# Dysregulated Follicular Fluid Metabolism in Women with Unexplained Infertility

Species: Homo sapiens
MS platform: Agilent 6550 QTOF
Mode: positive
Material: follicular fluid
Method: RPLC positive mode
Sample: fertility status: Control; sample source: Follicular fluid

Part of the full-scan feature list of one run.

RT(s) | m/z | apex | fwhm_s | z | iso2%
311 | 151.1105 | 1.0e4 | 34 | - | -
311 | 183.0799 | 9.7e3 | 27 | 1 | -
311 | 181.1212 | 6.6e3 | 85 | - | -
311 | 441.3292 | 6.5e3 | 16 | - | -
311 | 239.1608 | 4.6e3 | 31 | - | -
311 | 207.1362 | 4.2e3 | 48 | - | -
311 | 423.2042 | 3.8e3 | 24 | - | -
311 | 293.1726 | 3.7e3 | 42 | - | -
311 | 228.1039 | 3.4e3 | 43 | - | -
311 | 198.1841 | 3.2e3 | 35 | - | -
311 | 290.2669 | 3.1e3 | 27 | - | -
311 | 251.1620 | 3.1e3 | 27 | - | -
311 | 279.1560 | 2.6e3 | 73 | - | -
311 | 208.1681 | 2.5e3 | 21 | - | -
311 | 318.1317 | 2.4e3 | 23 | - | -
311 | 203.1054 | 2.3e3 | 107 | - | -
311 | 169.1575 | 2.2e3 | 28 | - | -
311 | 253.1766 | 1.9e3 | 16 | - | -
311 | 273.1076 | 1.8e3 | 37 | - | -
311 | 172.1326 | 1.5e3 | 21 | - | -
311 | 144.9945 | 1.4e3 | 56 | - | -
314 | 137.0954 | 7.5e3 | 60 | - | -
314 | 149.0589 | 6.1e3 | 73 | - | -
314 | 231.1340 | 5.1e3 | 19 | - | -
314 | 191.1052 | 4.9e3 | 69 | - | -
314 | 177.1260 | 4.5e3 | 85 | - | -
314 | 139.0744 | 4.1e3 | 63 | - | -
314 | 301.1635 | 3.9e3 | 23 | - | -
314 | 137.0593 | 3.8e3 | 76 | - | -
314 | 284.1847 | 3.5e3 | 16 | - | -
314 | 428.2485 | 2.6e3 | 21 | - | -
314 | 267.1547 | 2.4e3 | 34 | - | -
314 | 227.1971 | 1.9e3 | 14 | - | -
314 | 216.1943 | 1.9e3 | 34 | - | -
314 | 331.2253 | 1.8e3 | 39 | - | -
314 | 210.1503 | 1.8e3 | 36 | - | -
314 | 199.9998 | 1.5e3 | 190 | - | -
314 | 131.9808 | 1.3e3 | 97 | - | -
318 | 128.1062 | 1.0e4 | 18 | - | -
318 | 251.1262 | 8.2e3 | 85 | 1 | -
318 | 128.9507 | 7.5e3 | 309 | - | -
318 | 314.2165 | 6.8e3 | 27 | - | -
318 | 533.3033 | 5.7e3 | 15 | - | -
318 | 219.1362 | 3.6e3 | 76 | - | -
318 | 228.1942 | 3.5e3 | 49 | - | -
318 | 263.0891 | 2.9e3 | 25 | - | -
318 | 186.1842 | 2.8e3 | 81 | - | -
318 | 168.1382 | 2.6e3 | 15 | - | -
318 | 413.1748 | 2.4e3 | 26 | - | -
318 | 302.1364 | 2.1e3 | 29 | - | -
318 | 202.2154 | 2.1e3 | 19 | - | -
318 | 258.2043 | 1.9e3 | 24 | - | -
318 | 198.1523 | 1.1e3 | 27 | - | -
321 | 281.1007 | 1.1e4 | 32 | 1 | -
321 | 369.1676 | 1.0e4 | 29 | 1 | -
321 | 318.2072 | 9.2e3 | 13 | - | -
321 | 328.2304 | 8.2e3 | 18 | 1 | -
321 | 231.1692 | 7.0e3 | 13 | - | -
321 | 458.2321 | 4.9e3 | 32 | - | -
321 | 719.2719 | 3.8e3 | 25 | 1 | -
321 | 147.0642 | 3.0e3 | 22 | - | -
321 | 283.1841 | 2.5e3 | 22 | - | -
321 | 265.1056 | 2.2e3 | 59 | - | -
321 | 505.3084 | 2.0e3 | 18 | - | -
321 | 104.0605 | 2.0e3 | 26 | - | -
321 | 213.0670 | 1.8e3 | 17 | - | -
321 | 445.2304 | 1.6e3 | 21 | - | -
321 | 139.9869 | 1.5e3 | 163 | - | -
321 | 145.0489 | 1.5e3 | 34 | - | -
321 | 155.1424 | 1.3e3 | 30 | - | -
325 | 116.0608 | 8.3e3 | 25 | - | -
325 | 331.1708 | 8.0e3 | 18 | - | -
325 | 141.0092 | 7.7e3 | 14 | - | -
325 | 191.0427 | 7.3e3 | 14 | - | -
325 | 141.0686 | 6.6e3 | 28 | - | -
325 | 143.0845 | 6.2e3 | 21 | - | -
325 | 102.0459 | 5.1e3 | 17 | - | -
325 | 142.0769 | 3.2e3 | 21 | - | -
325 | 131.0486 | 3.2e3 | 24 | - | -
325 | 177.0477 | 3.1e3 | 18 | - | -
325 | 147.0789 | 3.1e3 | 143 | - | -
325 | 155.0830 | 2.9e3 | 14 | - | -
325 | 300.1793 | 2.8e3 | 37 | - | -
325 | 315.1761 | 2.4e3 | 15 | - | -
329 | 446.2522 | 1.1e4 | 32 | 1 | -
329 | 135.0800 | 6.6e3 | 56 | - | -
329 | 462.2702 | 6.6e3 | 14 | - | -
329 | 474.2307 | 5.9e3 | 14 | - | -
329 | 467.2290 | 5.8e3 | 14 | - | -
329 | 342.2138 | 5.6e3 | 14 | - | -
329 | 460.2531 | 5.4e3 | 17 | - | -
329 | 299.2178 | 4.3e3 | 14 | - | -
329 | 451.2129 | 4.0e3 | 11 | - | -
329 | 144.0564 | 3.8e3 | 21 | - | -
329 | 275.1285 | 3.3e3 | 29 | - | -
329 | 230.0724 | 2.8e3 | 18 | - | -
329 | 227.1262 | 1.9e3 | 30 | - | -
329 | 168.0482 | 1.6e3 | 18 | - | -
332 | 325.2198 | 9.1e3 | 15 | 1 | -
332 | 309.2250 | 8.0e3 | 15 | - | -
